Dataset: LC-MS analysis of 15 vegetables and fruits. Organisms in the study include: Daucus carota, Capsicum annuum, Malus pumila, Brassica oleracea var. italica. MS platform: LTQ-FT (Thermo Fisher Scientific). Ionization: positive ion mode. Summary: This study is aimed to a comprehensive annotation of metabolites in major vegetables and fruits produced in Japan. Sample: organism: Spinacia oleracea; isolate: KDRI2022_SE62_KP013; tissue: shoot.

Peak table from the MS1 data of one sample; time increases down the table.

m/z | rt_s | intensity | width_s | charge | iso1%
523.728 | 2011 | 3.9e4 | 22 | - | -
582.233 | 2011 | 3.9e4 | 22 | - | -
963.221 | 2011 | 3.0e4 | 30 | - | -
403.197 | 2011 | 2.8e4 | 22 | - | -
963.021 | 2011 | 2.7e4 | 27 | - | -
621.948 | 2011 | 2.1e4 | 41 | - | -
746.134 | 2011 | 2.0e4 | 41 | - | -
962.813 | 2011 | 1.7e4 | 30 | - | -
621.613 | 2015 | 5.7e4 | 45 | - | -
410.120 | 2015 | 4.7e4 | 22 | - | -
819.218 | 2020 | 1.2e5 | 16 | - | -
621.111 | 2020 | 4.4e4 | 29 | 3 | 148
324.207 | 2020 | 3.7e4 | 531 | - | -
632.312 | 2023 | 5.2e4 | 16 | 2 | 56
745.733 | 2023 | 4.6e4 | 50 | - | -
656.942 | 2027 | 9.4e4 | 27 | - | -
656.741 | 2031 | 1.4e5 | 23 | - | -
613.696 | 2031 | 1.0e5 | 36 | - | -
820.679 | 2031 | 1.0e5 | 15 | 2 | 123
656.546 | 2031 | 4.9e4 | 32 | - | -
614.737 | 2035 | 1.9e5 | 23 | - | -
612.644 | 2035 | 1.9e5 | 23 | - | -
574.238 | 2035 | 1.8e5 | 22 | - | -
843.090 | 2035 | 1.6e5 | 23 | - | -
748.639 | 2035 | 1.4e5 | 12 | - | -
962.241 | 2035 | 1.1e5 | 30 | - | -
820.921 | 2035 | 1.0e5 | 23 | - | -
615.789 | 2035 | 7.8e4 | 23 | - | -
751.769 | 2035 | 7.8e4 | 23 | - | -
747.088 | 2038 | 1.6e5 | 23 | - | -
671.962 | 2038 | 1.1e5 | 36 | - | -
758.700 | 2038 | 9.9e4 | 15 | - | -
407.170 | 2038 | 9.0e4 | 15 | - | -
846.068 | 2038 | 8.0e4 | 27 | - | -
839.170 | 2038 | 7.1e4 | 28 | - | -
146.060 | 2038 | 4.9e4 | 15 | - | -
603.272 | 2042 | 1.0e5 | 15 | - | -
159.091 | 2042 | 5.7e4 | 15 | - | -
261.144 | 2042 | 5.6e4 | 23 | - | -
605.281 | 2046 | 1.9e5 | 25 | 1 | 28
959.679 | 2046 | 7.2e4 | 32 | - | -
737.239 | 2055 | 1.7e5 | 14 | 1 | 39
344.181 | 2060 | 7.5e4 | 14 | - | -
632.315 | 2060 | 1.7e4 | 19 | - | -
573.259 | 2064 | 1.5e5 | 24 | 1 | 30
389.107 | 2064 | 4.7e4 | 19 | - | -
353.086 | 2064 | 3.1e4 | 19 | - | -
300.191 | 2064 | 1.8e4 | 26 | - | -
166.086 | 2064 | 1.7e4 | 92 | - | -
550.177 | 2069 | 3.5e4 | 36 | - | -
407.119 | 2069 | 3.5e4 | 20 | - | -
964.813 | 2069 | 2.2e4 | 68 | - | -
528.302 | 2074 | 1.5e5 | 19 | - | -
265.155 | 2074 | 4.3e4 | 19 | - | -
455.175 | 2074 | 2.6e4 | 22 | - | -
346.128 | 2074 | 2.3e4 | 19 | - | -
457.266 | 2074 | 1.7e4 | 17 | - | -
468.183 | 2080 | 1.5e5 | 22 | - | -
956.320 | 2080 | 5.4e4 | 12 | - | -
374.229 | 2080 | 4.1e4 | 16 | - | -
731.301 | 2080 | 1.6e4 | 53 | - | -
386.201 | 2083 | 7.0e4 | 31 | - | -
375.091 | 2083 | 5.7e4 | 32 | - | -
529.171 | 2083 | 1.4e4 | 29 | - | -
774.241 | 2086 | 6.7e4 | 16 | - | -
316.223 | 2086 | 4.2e4 | 23 | - | -
474.218 | 2086 | 4.1e4 | 16 | - | -
421.220 | 2086 | 2.7e4 | 16 | - | -
657.307 | 2090 | 9.0e4 | 20 | - | -
460.144 | 2090 | 2.5e4 | 25 | - | -
647.680 | 2096 | 4.9e4 | 23 | - | -
399.260 | 2096 | 4.0e4 | 22 | - | -
786.241 | 2096 | 1.6e4 | 30 | - | -
642.222 | 2103 | 5.4e4 | 18 | - | -
831.237 | 2103 | 2.3e4 | 23 | - | -
1117.321 | 2103 | 2.2e4 | 28 | - | -
633.467 | 2113 | 1.8e5 | 21 | - | -
791.582 | 2113 | 1.8e5 | 15 | 2 | 77
791.833 | 2113 | 1.7e5 | 15 | - | -
633.868 | 2113 | 1.5e5 | 15 | - | -
634.068 | 2113 | 1.1e5 | 15 | - | -
791.331 | 2113 | 1.0e5 | 15 | - | -
633.267 | 2113 | 9.6e4 | 15 | 1 | 47
457.265 | 2113 | 5.7e4 | 21 | - | -
806.364 | 2118 | 3.7e4 | 19 | - | -
645.250 | 2123 | 1.1e5 | 19 | - | -
806.966 | 2123 | 9.3e4 | 19 | - | -
806.764 | 2123 | 8.2e4 | 19 | - | -
806.565 | 2123 | 6.4e4 | 19 | - | -
769.095 | 2123 | 5.5e4 | 20 | - | -
1008.456 | 2123 | 4.6e4 | 19 | - | -
389.107 | 2123 | 4.4e4 | 30 | - | -
1008.705 | 2123 | 4.2e4 | 19 | - | -
222.076 | 2123 | 2.0e4 | 28 | - | -
488.216 | 2128 | 7.4e4 | 28 | - | -
532.261 | 2128 | 4.2e4 | 18 | - | -
309.136 | 2128 | 3.3e4 | 28 | - | -
577.320 | 2128 | 2.0e4 | 18 | - | -
570.218 | 2128 | 1.4e4 | 18 | - | -
405.211 | 2132 | 3.7e4 | 14 | - | -
